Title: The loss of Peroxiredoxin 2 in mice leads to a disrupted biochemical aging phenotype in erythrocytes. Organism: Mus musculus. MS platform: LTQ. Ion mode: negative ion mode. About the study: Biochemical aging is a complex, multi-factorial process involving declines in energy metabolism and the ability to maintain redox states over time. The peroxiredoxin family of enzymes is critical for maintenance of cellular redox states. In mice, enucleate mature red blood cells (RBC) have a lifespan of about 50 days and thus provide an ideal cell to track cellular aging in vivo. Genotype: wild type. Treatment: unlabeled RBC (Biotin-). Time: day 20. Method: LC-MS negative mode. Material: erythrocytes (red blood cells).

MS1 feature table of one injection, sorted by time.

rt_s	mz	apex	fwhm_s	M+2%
382	286.5	7.6e3	7	-
382	302.4	5.5e3	2	-
382	287.4	3.5e3	11	-
382	359.7	2.9e3	2	-
382	420.7	2.8e3	5	-
382	505.1	2.4e3	4	-
382	641.6	2.0e3	3	-
382	564.2	1.8e3	2	-
382	369.4	1.8e3	4	-
382	575.8	1.7e3	3	-
382	576.7	1.6e3	4	-
382	529.7	1.6e3	3	-
382	560.7	1.5e3	4	-
382	590.7	1.4e3	3	-
382	480.2	3.1e3	3	-
382	462.4	2.6e3	2	-
382	336.9	2.1e3	7	-
382	607.5	2.0e3	3	-
382	390.0	2.0e3	5	-
382	290.4	1.9e3	3	-
382	530.8	1.8e3	2	-
382	434.6	1.8e3	3	-
382	524.8	1.7e3	4	-
382	541.7	1.4e3	3	-
383	225.1	5.6e3	11	-
383	441.9	3.2e3	6	-
383	446.4	2.9e3	3	-
383	424.8	2.8e3	4	-
383	474.7	2.3e3	2	-
383	509.1	2.2e3	3	-
383	675.1	2.2e3	2	-
383	539.8	1.7e3	2	-
383	349.3	1.6e3	3	-
383	586.3	1.6e3	5	-
383	863.8	1.5e3	3	-
383	618.6	1.5e3	5	-
383	331.6	4.7e3	3	-
383	274.2	3.9e3	4	-
383	455.9	3.3e3	2	-
383	379.2	3.1e3	11	-
